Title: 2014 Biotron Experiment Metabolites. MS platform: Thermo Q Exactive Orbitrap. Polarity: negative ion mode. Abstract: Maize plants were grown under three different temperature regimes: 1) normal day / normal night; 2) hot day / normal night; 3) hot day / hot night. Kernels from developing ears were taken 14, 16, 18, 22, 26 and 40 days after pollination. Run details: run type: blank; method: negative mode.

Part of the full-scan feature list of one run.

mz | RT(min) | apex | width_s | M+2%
88.9875 | 3.95 | 9.7e6 | 3 | -
88.9875 | 4.00 | 9.5e6 | 4 | -
200.9653 | 4.00 | 1.2e6 | 289 | -
116.9827 | 4.00 | 6.0e5 | 278 | -
110.9697 | 4.00 | 4.2e5 | 284 | -
88.9875 | 4.06 | 8.7e6 | 4 | -
91.0031 | 4.09 | 7.3e6 | 6 | -
88.9875 | 4.11 | 9.5e6 | 6 | -
88.9875 | 4.20 | 8.6e6 | 2 | -
91.0031 | 4.29 | 7.4e6 | 11 | -
88.9875 | 4.33 | 8.9e6 | 6 | -
156.9752 | 4.41 | 9.7e5 | 310 | -
88.9875 | 4.41 | 9.5e6 | 4 | -
88.9875 | 4.48 | 9.9e6 | 4 | -
87.0083 | 4.48 | 2.3e5 | 78 | -
312.9420 | 4.49 | 2.1e5 | 283 | -
88.9875 | 4.54 | 9.0e6 | 1 | -
88.9875 | 4.59 | 1.0e7 | 2 | -
88.9875 | 4.83 | 9.1e6 | 5 | -
88.9875 | 4.91 | 8.6e6 | 2 | -
91.0031 | 4.91 | 7.7e6 | 46 | -
88.9875 | 5.10 | 9.1e6 | 13 | -
91.0031 | 5.17 | 7.5e6 | 7 | -
88.9875 | 5.32 | 9.3e6 | 6 | -
91.0031 | 5.32 | 7.9e6 | 30 | -
88.9875 | 5.38 | 8.9e6 | 7 | -
176.9358 | 5.43 | 2.2e5 | 361 | -
88.9875 | 5.55 | 8.3e6 | 7 | 1
88.9875 | 5.61 | 8.1e6 | 3 | -
88.9875 | 5.66 | 7.4e6 | 3 | -
88.9875 | 5.76 | 7.3e6 | 1 | -
88.9875 | 5.78 | 7.3e6 | 1 | -
88.9875 | 5.81 | 6.3e6 | 3 | -
91.0031 | 5.83 | 8.0e6 | 14 | -
88.9875 | 5.86 | 6.4e6 | 3 | -
88.9875 | 5.94 | 5.4e6 | 5 | -
112.9990 | 5.97 | 3.9e5 | 48 | -
87.0083 | 5.97 | 2.6e5 | 171 | -
88.9875 | 6.01 | 5.5e6 | 2 | -
88.9875 | 6.33 | 3.0e6 | 8 | -
88.9875 | 6.54 | 2.8e6 | 9 | -
96.9692 | 6.54 | 8.4e5 | 441 | -
88.9875 | 6.61 | 2.1e6 | 17 | -
92.0066 | 6.70 | 2.2e5 | 19 | -
91.0031 | 6.92 | 8.7e6 | 59 | -
96.9597 | 6.95 | 2.0e5 | 10 | -
112.9988 | 7.37 | 3.9e5 | 295 | -
92.0066 | 7.37 | 2.2e5 | 40 | -
164.9272 | 7.51 | 2.7e5 | 35 | -
164.9272 | 7.63 | 2.9e5 | 7 | -
88.9875 | 7.64 | 2.3e5 | 11 | -
164.9272 | 7.74 | 2.7e5 | 8 | -
92.0066 | 7.76 | 2.3e5 | 27 | -
134.8650 | 8.14 | 3.1e5 | 171 | -
207.9311 | 8.26 | 2.4e5 | 225 | -
92.0066 | 8.32 | 2.3e5 | 21 | -
154.9739 | 8.35 | 6.4e5 | 597 | -
132.8678 | 8.42 | 4.6e5 | 251 | -
235.9260 | 8.42 | 2.6e5 | 211 | -
91.0031 | 8.55 | 1.0e7 | 109 | -
87.0082 | 8.58 | 2.1e5 | 12 | -
173.0816 | 8.68 | 4.7e5 | 6 | -
92.0066 | 8.77 | 2.4e5 | 21 | -
171.0661 | 8.89 | 3.1e5 | 10 | -
92.0066 | 8.90 | 2.5e5 | 11 | -
96.9597 | 8.94 | 2.1e5 | 2 | -
164.9272 | 8.95 | 2.9e5 | 68 | -
87.0082 | 8.99 | 2.1e5 | 12 | -
242.9434 | 9.05 | 1.5e6 | 398 | -
96.9597 | 9.14 | 2.0e5 | 4 | -
310.9308 | 9.19 | 5.8e5 | 353 | -
174.9558 | 9.24 | 5.0e6 | 693 | -
378.9174 | 9.27 | 3.0e5 | 343 | -
92.0066 | 9.31 | 2.4e5 | 13 | -
187.0975 | 9.33 | 1.5e6 | 5 | 1
209.0791 | 9.33 | 3.9e5 | 5 | -
87.0082 | 9.39 | 2.1e5 | 25 | -
164.9272 | 9.43 | 2.7e5 | 29 | -
244.9854 | 9.45 | 3.7e5 | 17 | -
92.0066 | 9.51 | 2.4e5 | 14 | -
96.9597 | 9.79 | 2.1e5 | 4 | -
201.1129 | 9.96 | 2.6e5 | 5 | -
164.9272 | 10.00 | 2.6e5 | 111 | -
182.9884 | 10.01 | 1.2e6 | 39 | 1
228.9935 | 10.02 | 3.3e5 | 38 | -
91.0031 | 10.16 | 1.0e7 | 90 | -
116.9284 | 10.18 | 8.5e5 | 553 | -
102.9565 | 10.18 | 5.6e5 | 551 | -
294.9820 | 10.23 | 6.3e5 | 7 | -
230.9858 | 10.24 | 4.7e5 | 8 | -
180.9729 | 10.33 | 2.2e6 | 623 | -
196.0249 | 10.38 | 6.8e5 | 9 | 1
215.1285 | 10.55 | 2.4e5 | 5 | -
91.0031 | 10.61 | 1.0e7 | 26 | -
96.9597 | 10.62 | 2.0e5 | 7 | -
329.2330 | 10.64 | 4.8e5 | 7 | -
181.0870 | 10.65 | 3.6e5 | 5 | -
242.1759 | 10.69 | 8.1e5 | 4 | 1
92.0065 | 10.91 | 2.4e5 | 18 | -
344.9783 | 10.98 | 6.1e5 | 7 | -
